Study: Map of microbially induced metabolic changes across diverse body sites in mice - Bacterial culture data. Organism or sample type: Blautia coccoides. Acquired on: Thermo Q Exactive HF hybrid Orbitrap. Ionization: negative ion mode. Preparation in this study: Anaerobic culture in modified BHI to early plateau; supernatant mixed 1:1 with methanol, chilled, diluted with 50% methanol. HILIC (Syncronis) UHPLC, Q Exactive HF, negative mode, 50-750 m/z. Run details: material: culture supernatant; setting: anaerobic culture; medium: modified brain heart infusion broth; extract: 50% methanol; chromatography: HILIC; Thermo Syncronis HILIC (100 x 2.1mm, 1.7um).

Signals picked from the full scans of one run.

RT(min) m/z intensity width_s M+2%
7.62 384.934 7.7e4 11 -
7.62 452.921 4.2e4 11 -
7.62 120.012 3.4e4 9 -
7.62 278.074 2.7e4 5 -
7.62 240.098 2.4e4 7 -
7.62 520.908 1.9e4 11 -
7.62 468.894 1.7e4 15 -
7.62 536.882 1.1e4 12 -
7.62 429.233 1.1e4 8 -
7.64 112.963 6.3e4 8 -
7.64 372.212 2.7e4 3 -
7.64 113.007 2.2e4 4 -
7.64 470.223 1.5e4 8 -
7.64 409.244 1.5e4 6 -
7.64 265.118 1.2e4 7 -
7.64 591.237 1.1e4 6 -
7.64 611.266 1.1e4 4 -
7.65 523.250 9.1e4 6 -
7.65 272.160 8.6e4 5 -
7.65 113.007 6.5e4 4 -
7.65 628.261 3.9e4 5 -
7.65 184.072 3.0e4 8 -
7.65 181.976 1.6e4 13 -
7.65 621.215 1.3e4 14 -
7.65 340.147 1.2e4 5 -
7.66 516.247 8.2e4 6 5
7.66 112.963 5.3e4 4 -
7.66 400.907 2.5e4 11 -
7.66 182.043 2.1e4 5 -
7.66 586.285 1.9e4 5 -
7.66 588.895 1.2e4 10 -
7.66 584.235 1.2e4 5 -
7.66 318.156 1.2e4 4 -
7.66 343.197 1.1e4 5 -
7.66 348.158 1.0e4 5 -
7.68 257.077 6.4e4 5 -
7.68 114.055 3.4e4 5 -
7.68 350.170 1.3e4 5 -
7.69 553.228 9.2e4 15 5
7.69 113.007 5.6e4 8 -
7.69 112.978 1.2e4 6 -
7.69 745.321 1.2e4 5 -
7.70 226.130 4.8e4 4 -
7.70 657.323 4.1e4 16 -
7.70 357.213 3.9e4 5 -
7.70 302.171 3.0e4 9 -
7.70 629.328 1.5e4 5 -
7.70 323.082 1.3e4 5 -
7.71 112.962 3.0e4 5 -
7.71 344.181 2.5e4 5 -
7.71 387.223 1.6e4 9 -
7.73 447.223 2.5e4 7 -
7.73 371.228 2.0e4 11 -
7.73 415.197 1.3e4 7 -
7.74 215.066 9.5e4 5 -
7.74 156.077 7.5e4 4 -
7.74 284.160 7.3e4 6 -
7.74 219.080 2.7e4 5 -
7.74 359.132 1.4e4 5 -
7.74 283.053 1.4e4 5 -
7.74 618.258 1.3e4 9 -
7.75 289.079 3.5e4 4 -
7.75 352.147 1.0e4 6 -
7.76 244.129 9.7e4 5 -
7.76 243.061 5.5e4 5 -
7.76 588.196 4.2e4 4 -
7.76 228.098 3.6e4 4 -
7.76 332.138 3.0e4 4 -
7.76 328.186 2.9e4 5 -
7.76 243.145 2.6e4 5 -
7.76 237.098 2.2e4 5 -
7.76 193.072 2.1e4 6 -
7.76 336.155 1.3e4 4 -
7.76 312.116 1.1e4 4 -
7.78 277.118 7.8e4 4 -
7.78 309.132 4.8e4 5 30
7.78 363.187 4.0e4 5 -
7.78 358.172 3.4e4 5 -
7.78 401.067 3.4e4 4 -
7.78 299.121 2.8e4 8 -
7.78 523.213 1.8e4 5 -
7.78 249.807 1.5e4 8 -
7.78 482.296 1.3e4 4 -
7.78 345.105 1.2e4 4 -
7.79 363.177 8.7e4 5 -
7.79 358.197 8.2e4 5 -
7.79 409.182 3.4e4 5 -
7.79 159.869 2.0e4 3 -
7.79 511.286 1.1e4 5 -
7.80 272.160 3.7e4 5 -
7.80 326.132 1.2e4 5 -
7.80 380.181 1.1e4 5 -
7.81 113.007 4.0e4 8 -
7.81 615.312 2.2e4 7 -
7.81 511.215 2.1e4 5 -
7.81 373.208 1.7e4 11 -
7.81 431.249 1.1e4 4 -
7.83 357.213 3.4e4 4 -
7.83 285.105 3.1e4 7 -
7.83 278.113 1.4e4 4 -
7.83 304.129 1.0e4 5 -
7.84 219.080 8.8e4 4 -
7.84 331.103 5.3e4 3 -
7.84 384.174 2.3e4 4 -
7.84 215.103 2.0e4 8 -
7.84 287.067 1.3e4 4 -
7.85 323.082 3.3e4 4 -
7.85 383.228 2.7e4 16 -
7.85 495.187 2.7e4 6 -
7.85 251.103 2.5e4 5 -
7.85 271.069 1.8e4 4 -
7.85 143.118 1.4e4 4 -
7.85 188.105 1.2e4 5 -
7.86 121.913 2.0e4 14 -
7.86 358.124 1.8e4 5 -
7.86 540.229 1.6e4 4 -
7.86 461.271 1.4e4 3 -
7.86 260.103 1.4e4 4 -
7.86 427.254 1.1e4 15 -
7.88 178.880 7.3e4 14 -
7.88 279.097 2.7e4 4 -
7.88 249.807 2.4e4 10 -
7.88 290.117 1.0e4 7 -
7.89 247.809 5.9e4 14 -
7.89 159.869 3.7e4 11 -
7.89 180.878 3.3e4 11 -
7.89 415.218 1.5e4 6 -
7.89 123.911 1.0e4 14 -
7.90 432.172 6.8e4 4 -
7.90 468.149 4.5e4 4 36
7.90 112.963 4.0e4 20 -
7.90 491.155 3.2e4 3 -
7.90 517.188 2.1e4 3 -
7.90 560.084 2.1e4 3 -
7.90 336.155 2.1e4 5 -
7.90 315.166 2.0e4 4 -
7.90 522.204 1.5e4 3 -
7.90 531.258 1.4e4 3 -
7.90 329.181 1.0e4 4 -
7.92 643.311 6.9e4 5 -
7.92 316.132 1.9e4 5 -
7.92 486.255 1.8e4 4 -
7.92 387.223 1.3e4 5 -
7.93 292.129 2.7e4 4 -
7.93 316.113 2.6e4 4 -
7.93 356.181 2.0e4 6 -
7.93 292.139 1.5e4 42 -
7.93 152.995 1.4e4 4 -
7.93 439.218 1.3e4 7 -
7.93 228.798 1.1e4 13 -
7.94 512.270 7.9e4 5 -
7.94 324.080 3.7e4 5 -
7.94 226.801 2.9e4 11 -
7.94 273.087 1.5e4 5 -
7.94 421.207 1.4e4 5 -
7.94 348.155 1.4e4 4 -
7.94 327.129 1.3e4 4 -
7.95 224.802 8.4e4 13 -
7.95 468.281 4.4e4 8 -
7.95 251.103 4.3e4 5 -
7.95 293.113 4.1e4 3 -
7.95 343.197 2.8e4 4 -
7.95 346.143 2.1e4 5 -
7.95 644.339 1.8e4 5 -
7.95 444.244 1.4e4 6 -
7.95 98.906 1.2e4 14 -
7.95 349.171 1.1e4 6 -
7.97 270.145 6.5e4 4 -
7.97 134.864 6.1e4 12 -
7.97 134.865 4.8e4 11 -
7.97 136.862 2.9e4 11 -
7.97 113.008 2.6e4 8 -
7.97 260.103 2.5e4 3 -
7.97 326.132 1.7e4 4 -
7.97 715.276 1.6e4 3 -
7.97 576.232 1.4e4 4 -
7.97 226.799 1.4e4 15 -
7.97 370.158 1.2e4 4 -
7.98 687.417 8.0e4 8 6
7.98 242.077 7.8e4 5 -
7.98 400.218 6.9e4 3 -
7.98 206.102 4.6e4 5 -
7.98 378.177 4.1e4 4 -
7.98 544.242 3.4e4 4 -
7.98 320.127 2.8e4 3 -
7.98 249.090 2.6e4 4 -
7.98 146.082 1.3e4 5 -
7.98 696.391 1.2e4 11 -
7.99 626.313 7.7e4 3 -
7.99 116.071 5.2e4 18 -
7.99 314.171 5.0e4 4 -
7.99 344.181 4.4e4 6 -
7.99 212.114 2.3e4 3 -
7.99 129.103 1.7e4 3 -
7.99 303.166 1.5e4 6 -
7.99 313.114 1.4e4 3 -
7.99 309.067 1.3e4 3 -
7.99 313.100 1.2e4 3 -
7.99 431.249 1.0e4 4 -
7.99 469.284 1.0e4 7 -
8.00 314.132 3.0e4 2 -
8.00 603.284 2.2e4 10 -
8.00 400.168 2.0e4 3 -
8.00 322.139 1.9e4 4 -
8.00 408.080 1.6e4 20 -
8.02 284.160 2.6e4 5 -
8.02 386.119 1.8e4 3 -
8.02 672.234 1.6e4 3 -
8.02 240.098 1.0e4 3 -
8.03 343.197 7.2e4 3 -
8.03 230.063 6.8e4 5 -
8.03 254.025 3.6e4 4 -
8.03 230.113 3.3e4 3 -
8.03 158.043 3.0e4 4 -
8.03 202.011 2.7e4 4 -
8.03 358.158 1.8e4 5 -
8.03 72.009 1.6e4 4 -
8.03 413.239 1.6e4 11 -
8.03 363.176 1.3e4 5 -
8.04 302.171 9.3e4 3 -
8.04 205.064 8.1e4 3 -
8.04 602.281 7.4e4 10 -
8.04 385.208 6.8e4 6 -
8.04 397.219 6.3e4 4 -
8.04 630.297 6.0e4 2 -
8.04 193.072 5.8e4 3 -
8.04 156.027 5.8e4 3 -
8.04 229.079 5.8e4 4 -
8.04 306.093 5.6e4 42 -
8.04 327.116 4.3e4 5 -
8.04 357.213 4.0e4 4 -
8.04 315.166 3.6e4 5 -
8.04 342.140 3.1e4 3 -
8.04 281.113 2.6e4 3 -
8.04 225.048 2.2e4 5 -
8.04 331.140 1.7e4 3 -
8.04 271.090 1.5e4 4 -
8.04 522.291 1.4e4 5 -
8.04 142.981 1.3e4 20 -
8.04 322.012 1.1e4 4 -
8.05 718.373 5.6e4 3 -
8.05 341.181 2.2e4 12 -
8.05 286.077 1.6e4 18 -
8.05 189.062 1.4e4 5 -
8.05 331.169 1.4e4 5 -
8.05 476.150 1.3e4 4 -
8.07 285.105 8.0e4 5 -
8.07 472.239 6.4e4 3 -
8.07 548.245 4.3e4 3 -
8.07 265.093 2.6e4 3 -
8.07 278.113 1.8e4 5 -
8.07 393.186 1.6e4 6 -
8.07 617.274 1.5e4 5 -
8.07 227.103 1.4e4 5 -
8.07 545.246 1.0e4 2 -
8.07 655.328 1.0e4 3 -
8.08 262.085 3.8e4 3 -
8.08 290.087 2.8e4 11 -
8.08 484.275 2.1e4 9 -
8.08 427.218 1.9e4 5 -
8.08 208.082 1.6e4 5 -
8.08 672.334 1.4e4 14 -
8.08 350.134 1.0e4 5 -
8.09 316.150 9.0e4 4 -
8.09 439.218 3.4e4 5 -
8.09 454.265 3.4e4 5 -
8.09 360.176 3.1e4 3 -
8.09 253.079 2.0e4 3 -
8.09 364.148 1.1e4 7 -
8.11 237.087 8.3e4 4 -
8.11 241.080 7.6e4 3 -
8.11 349.160 3.6e4 11 -
8.11 386.153 2.7e4 3 -
8.11 356.142 1.6e4 4 -
8.11 459.244 1.3e4 4 -
8.11 417.234 1.3e4 7 -
8.11 688.326 1.2e4 4 -
8.11 327.166 1.1e4 3 -
8.12 447.190 5.5e4 3 -
8.12 235.075 4.3e4 4 -
8.12 473.223 1.9e4 4 -
8.12 320.127 1.4e4 5 -
8.12 209.066 1.1e4 187 -
8.12 310.114 1.1e4 4 -
8.13 198.049 6.6e4 2 -
8.13 174.076 6.0e4 3 -
8.13 277.085 2.9e4 2 -
8.13 308.124 2.0e4 4 -
8.13 574.253 1.7e4 3 -
8.13 415.218 1.5e4 7 -
8.13 525.229 1.4e4 3 -
8.13 300.155 1.3e4 5 -
8.13 458.260 1.0e4 4 -
8.14 134.865 7.8e4 5 -
8.14 293.113 7.2e4 3 -
8.14 505.195 5.3e4 2 -
8.14 435.198 5.0e4 3 -
8.14 360.187 4.7e4 3 -
8.14 136.862 4.7e4 5 -
8.14 115.920 4.4e4 4 -
8.14 332.181 3.9e4 4 -
8.14 406.193 3.2e4 3 -
8.14 157.872 2.9e4 3 -
8.14 242.125 2.3e4 3 -
8.14 326.132 1.8e4 5 -
8.14 704.357 1.6e4 3 -
8.14 526.213 1.5e4 3 -
8.14 136.861 1.4e4 5 -
8.14 403.218 1.2e4 6 -
8.14 386.203 1.1e4 3 -
8.14 403.164 1.1e4 4 -
8.14 572.112 1.1e4 3 -
8.16 187.108 7.2e4 4 -
8.16 346.160 7.2e4 4 -
8.16 312.116 3.3e4 5 -
8.16 373.171 3.3e4 4 -
8.16 309.108 3.1e4 5 -
8.16 642.287 2.1e4 5 -
8.16 275.069 2.0e4 4 -
8.16 191.049 1.6e4 5 -
8.16 306.112 1.4e4 5 -
8.16 189.931 1.3e4 37 -
8.16 475.221 1.2e4 3 -
8.17 640.329 8.2e4 3 -
8.17 146.923 3.2e4 68 -
8.17 343.197 1.8e4 2 -
8.17 383.203 1.6e4 2 -
8.17 477.281 1.6e4 5 -
8.17 342.127 1.4e4 7 -
8.17 352.150 1.2e4 4 -
8.17 300.191 1.1e4 4 -
8.18 329.182 9.6e4 3 -
8.18 216.048 7.3e4 2 -
8.18 421.181 3.6e4 4 -
8.18 144.027 3.4e4 2 -
8.18 348.122 3.2e4 3 -
8.18 240.009 1.9e4 3 -
8.18 84.009 1.7e4 20 -
8.18 338.134 1.5e4 3 -
8.18 457.228 1.2e4 4 -
8.18 221.059 1.2e4 3 -
8.18 248.904 1.1e4 26 -
8.19 187.072 3.9e4 3 -
8.19 575.337 3.3e4 3 -
8.19 113.035 2.2e4 4 -
8.19 470.260 1.9e4 3 -
8.19 327.166 1.3e4 10 -
8.19 349.150 1.2e4 3 -
8.19 114.019 1.2e4 4 -
8.19 160.061 1.2e4 3 -
8.19 445.228 1.2e4 3 -
8.19 187.996 1.1e4 3 -
8.19 398.203 1.1e4 5 -
8.19 366.213 1.1e4 3 -
8.21 355.197 6.1e4 3 -
8.21 216.098 5.6e4 3 -
8.21 230.114 5.0e4 3 -
8.21 374.155 4.0e4 5 -
8.21 375.187 3.2e4 6 -
8.21 199.033 2.7e4 5 -
8.21 359.192 2.5e4 4 -
8.21 273.108 1.6e4 4 -
8.21 372.137 1.3e4 4 -
8.21 213.048 1.0e4 3 -
8.22 256.129 7.4e4 3 -
8.22 227.064 7.2e4 3 -
8.22 102.948 6.3e4 7 -
8.22 560.237 5.6e4 4 -
8.22 158.846 4.0e4 4 -
8.22 271.090 3.2e4 3 -
8.22 299.918 2.2e4 8 -
8.22 336.857 2.1e4 3 -
8.22 166.832 1.7e4 8 -
8.22 182.056 1.7e4 3 -
8.22 362.874 1.7e4 9 -
8.22 494.221 1.6e4 4 -
8.22 390.869 1.3e4 12 -
8.22 452.250 1.2e4 2 -
8.22 255.134 1.1e4 70 -
8.22 337.150 1.1e4 3 -
8.23 172.867 7.9e4 11 -
8.23 180.899 7.5e4 12 -
8.23 134.864 4.8e4 7 -
8.23 302.134 4.7e4 5 -
8.23 136.909 4.1e4 7 -
8.23 258.915 3.9e4 8 -
8.23 435.187 3.8e4 7 -
8.23 594.250 3.4e4 4 -
8.23 379.171 3.2e4 6 -
8.23 704.306 3.0e4 5 -
8.23 181.071 2.5e4 11 -
8.23 232.931 2.2e4 10 -
8.23 182.896 2.2e4 7 -
8.23 188.932 2.0e4 9 -
8.23 389.203 1.7e4 3 -
8.23 326.902 1.6e4 12 -
8.23 366.129 1.4e4 2 -
8.23 130.874 1.4e4 6 -
8.23 138.906 1.3e4 6 -
8.23 174.864 1.3e4 11 -
